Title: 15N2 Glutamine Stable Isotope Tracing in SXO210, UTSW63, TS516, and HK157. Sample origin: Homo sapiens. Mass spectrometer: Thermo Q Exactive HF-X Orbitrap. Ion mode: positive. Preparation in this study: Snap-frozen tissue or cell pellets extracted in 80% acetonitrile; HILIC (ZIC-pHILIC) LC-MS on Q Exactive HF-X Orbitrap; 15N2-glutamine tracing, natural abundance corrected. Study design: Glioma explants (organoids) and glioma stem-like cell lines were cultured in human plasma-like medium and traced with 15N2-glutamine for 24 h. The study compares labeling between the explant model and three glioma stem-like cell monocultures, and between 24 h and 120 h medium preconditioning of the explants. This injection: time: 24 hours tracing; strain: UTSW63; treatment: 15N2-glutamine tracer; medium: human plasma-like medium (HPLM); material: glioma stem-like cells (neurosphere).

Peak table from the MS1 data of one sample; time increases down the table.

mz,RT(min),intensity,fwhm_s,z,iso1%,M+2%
186.995,6.31,8.1e4,32,-,-,-
372.828,6.31,5.7e4,11,-,-,-
264.975,6.31,4.3e4,12,-,-,-
195.122,6.31,2.5e4,23,-,-,-
240.093,6.31,2.3e4,9,-,-,-
388.860,6.31,2.1e4,9,-,-,-
391.071,6.31,1.9e4,8,-,-,-
118.124,6.33,2.2e5,9,-,-,-
165.054,6.33,5.5e4,7,-,-,-
388.802,6.33,3.9e4,15,-,-,-
118.126,6.33,3.8e4,11,-,-,-
356.855,6.33,3.6e4,11,-,-,-
103.086,6.33,2.6e4,19,-,-,-
100.039,6.33,2.3e4,16,-,-,-
353.115,6.35,1.9e5,8,1,16,-
250.891,6.35,1.5e5,30,-,-,-
94.045,6.35,9.5e4,48,-,-,-
260.905,6.35,4.5e4,18,-,-,-
375.097,6.35,3.8e4,9,-,-,-
309.125,6.35,3.7e4,12,-,-,-
144.924,6.35,3.3e4,15,-,-,-
202.891,6.35,2.2e4,33,-,-,-
322.831,6.37,4.4e4,19,-,-,-
274.909,6.37,3.5e4,15,-,-,-
160.043,6.37,2.4e4,14,-,-,-
412.820,6.37,2.2e4,15,-,-,-
340.880,6.37,2.2e4,13,-,-,-
202.968,6.39,7.0e4,40,-,-,-
282.838,6.39,5.6e4,23,-,-,-
332.893,6.39,3.8e4,27,-,-,-
196.003,6.39,2.8e4,20,-,-,-
302.969,6.39,2.8e4,8,-,-,-
397.079,6.39,2.5e4,6,-,-,-
168.945,6.41,6.8e4,46,-,-,-
368.941,6.41,5.6e4,16,-,-,-
320.872,6.41,2.7e4,27,-,-,-
370.121,6.41,2.3e4,7,-,-,-
163.053,6.43,7.3e4,12,-,-,-
278.950,6.43,2.8e4,9,-,-,-
165.011,6.43,2.7e4,46,-,-,-
162.013,6.45,8.1e4,7,-,-,-
97.076,6.45,5.9e4,11,-,-,-
177.987,6.45,4.2e4,11,-,-,-
172.975,6.45,2.3e4,18,-,-,-
136.940,6.47,1.9e5,65,-,-,-
182.031,6.47,9.1e4,23,-,-,-
270.147,6.47,3.5e4,14,-,-,-
72.044,6.47,2.2e4,35,-,-,-
176.008,6.49,2.4e5,7,-,-,-
206.077,6.49,1.1e5,42,-,-,-
166.054,6.49,1.1e5,14,-,-,-
220.042,6.49,8.0e4,8,-,-,-
156.113,6.49,8.0e4,68,-,-,-
214.038,6.49,7.8e4,8,-,-,-
70.066,6.49,7.1e4,7,-,-,-
321.964,6.49,4.9e4,8,-,-,-
387.935,6.49,4.7e4,8,-,-,-
80.954,6.49,4.6e4,37,-,-,-
258.011,6.49,4.3e4,7,-,-,-
98.060,6.49,4.3e4,11,-,-,-
157.097,6.49,4.2e4,7,-,-,-
145.096,6.49,3.6e4,9,-,-,-
73.077,6.49,3.4e4,28,-,-,-
318.018,6.49,2.9e4,7,-,-,-
107.085,6.49,2.9e4,11,-,-,-
297.099,6.49,2.8e4,14,-,-,-
260.985,6.49,2.8e4,6,-,-,-
77.626,6.49,2.5e4,36,-,-,-
144.982,6.49,2.0e4,11,-,-,-
70.065,6.51,2.0e5,7,-,-,-
200.026,6.51,1.0e5,8,-,-,-
297.078,6.51,8.5e4,5,-,-,-
198.061,6.51,8.3e4,6,-,-,-
255.064,6.51,7.6e4,6,-,-,-
239.087,6.51,7.5e4,7,-,-,-
302.045,6.51,6.9e4,7,-,-,-
252.170,6.51,6.1e4,48,-,-,-
87.091,6.51,4.9e4,9,-,-,-
242.036,6.51,4.8e4,6,-,-,-
337.938,6.51,4.4e4,5,-,-,-
123.040,6.51,3.9e4,34,-,-,-
265.998,6.51,3.6e4,6,-,-,-
115.086,6.51,3.3e4,23,-,-,-
253.043,6.51,2.9e4,16,-,-,-
139.017,6.51,2.8e4,25,-,-,-
203.069,6.51,2.0e4,12,-,-,-
191.982,6.53,1.3e5,6,-,-,-
216.000,6.53,1.3e5,7,-,-,-
224.844,6.53,1.0e5,9,-,-,-
162.050,6.53,8.9e4,9,-,-,-
71.068,6.53,7.3e4,9,-,-,-
117.067,6.53,6.7e4,7,-,-,-
269.017,6.53,6.0e4,22,-,-,-
154.026,6.53,5.9e4,6,-,-,-
277.046,6.53,5.8e4,7,-,-,-
170.096,6.53,5.4e4,67,-,-,-
96.044,6.53,4.4e4,15,-,-,-
78.956,6.53,3.2e4,11,-,-,-
231.974,6.53,3.1e4,6,-,-,-
359.027,6.53,3.0e4,26,-,-,-
400.021,6.53,2.9e4,6,-,-,-
179.063,6.53,2.1e4,33,-,-,-
241.153,6.55,8.6e4,11,-,-,-
110.071,6.55,7.4e4,6,-,-,-
73.076,6.55,7.1e4,28,-,-,-
199.998,6.55,4.6e4,39,-,-,-
419.314,6.55,4.1e4,11,-,-,-
297.081,6.55,4.0e4,29,-,-,-
178.023,6.55,3.7e4,9,-,-,-
165.047,6.55,3.4e4,14,-,-,-
149.044,6.55,2.8e4,11,-,-,-
184.045,6.55,2.7e4,27,-,-,-
72.081,6.57,1.6e5,13,-,-,-
98.919,6.57,3.7e4,6,-,-,-
360.955,6.57,3.5e4,13,-,-,-
174.013,6.57,3.4e4,6,-,-,-
244.932,6.57,2.2e4,7,-,-,-
94.065,6.57,2.1e4,7,-,-,-
421.171,6.57,2.0e4,7,-,-,-
226.179,6.57,2.0e4,8,-,-,-
146.081,6.59,2.9e4,29,-,-,-
164.092,6.59,2.1e4,9,-,-,-
211.969,6.61,4.0e4,6,-,-,-
245.935,6.61,2.7e4,9,-,-,-
94.045,6.62,1.0e5,33,-,-,-
122.096,6.62,3.3e4,27,-,-,-
323.061,6.64,7.5e4,8,-,-,-
405.006,6.64,4.4e4,11,-,-,-
90.976,6.64,2.9e4,11,-,-,-
432.085,6.64,2.8e4,29,-,-,-
127.086,6.64,2.0e4,32,-,-,-
157.133,6.66,2.0e5,22,-,-,-
365.071,6.66,1.1e5,9,-,-,-
521.166,6.66,9.7e4,6,-,-,-
543.148,6.66,7.6e4,6,-,-,-
318.078,6.66,6.0e4,9,-,-,-
302.113,6.66,5.6e4,9,-,-,-
384.020,6.66,5.2e4,11,-,-,-
368.046,6.66,4.5e4,8,-,-,-
426.988,6.66,4.4e4,7,-,-,-
118.068,6.66,4.2e4,8,-,-,-
357.002,6.66,3.5e4,5,-,-,-
378.983,6.66,2.9e4,6,-,-,-
109.101,6.66,2.5e4,7,-,-,-
387.053,6.66,2.4e4,9,-,-,-
399.994,6.66,2.3e4,7,-,-,-
472.174,6.66,2.2e4,5,-,-,-
315.016,6.68,1.8e5,8,-,-,-
499.184,6.68,1.1e5,7,-,-,-
559.122,6.68,7.5e4,8,-,-,-
343.077,6.68,7.1e4,8,-,-,-
381.045,6.68,6.7e4,9,-,-,-
336.998,6.68,6.5e4,9,-,-,-
339.035,6.68,4.7e4,11,-,-,-
403.027,6.68,4.3e4,8,-,-,-
389.033,6.68,4.3e4,8,-,-,-
184.144,6.68,4.1e4,15,-,-,-
131.118,6.68,3.8e4,7,-,-,-
420.980,6.68,3.7e4,6,-,-,-
341.027,6.68,2.8e4,8,-,-,-
145.097,6.68,2.6e4,27,-,-,-
375.029,6.68,2.5e4,6,-,-,-
494.155,6.68,2.5e4,6,-,-,-
359.054,6.70,7.3e4,8,-,-,-
321.024,6.70,6.9e4,11,-,-,-
477.203,6.70,6.1e4,8,-,-,-
229.154,6.70,6.1e4,9,-,-,-
224.087,6.70,6.0e4,11,-,-,-
112.978,6.70,5.5e4,21,-,-,-
365.059,6.70,4.8e4,7,-,-,-
240.103,6.70,4.7e4,9,-,-,-
302.100,6.70,4.6e4,8,-,-,-
381.034,6.70,3.8e4,7,-,-,-
277.052,6.70,3.6e4,7,-,-,-
442.962,6.70,3.6e4,8,-,-,-
185.021,6.70,3.1e4,41,-,-,-
111.039,6.70,2.9e4,14,-,-,-
164.128,6.70,2.6e4,22,-,-,-
252.048,6.70,2.1e4,12,-,-,-
136.940,6.72,1.8e5,14,-,-,-
184.061,6.72,1.0e5,18,-,-,-
222.054,6.72,1.0e5,13,-,-,-
98.975,6.72,8.4e4,20,-,-,-
249.000,6.72,4.0e4,18,-,-,-
278.950,6.72,3.7e4,20,-,-,-
164.066,6.72,3.0e4,22,-,-,-
383.044,6.72,2.3e4,19,-,-,-
248.004,6.72,2.1e4,22,-,-,-
463.035,6.72,2.1e4,8,-,-,-
344.979,6.74,1.1e5,16,-,-,-
162.107,6.74,7.5e4,9,-,-,-
146.165,6.74,4.7e4,36,-,-,-
311.133,6.74,3.3e4,28,-,-,-
360.957,6.74,3.1e4,19,-,-,-
160.045,6.74,2.9e4,27,-,-,-
290.268,6.74,2.4e4,13,-,-,-
196.003,6.74,2.3e4,11,-,-,-
308.932,6.74,2.2e4,8,-,-,-
120.966,6.76,1.9e5,15,-,-,-
142.034,6.76,9.5e4,18,-,-,-
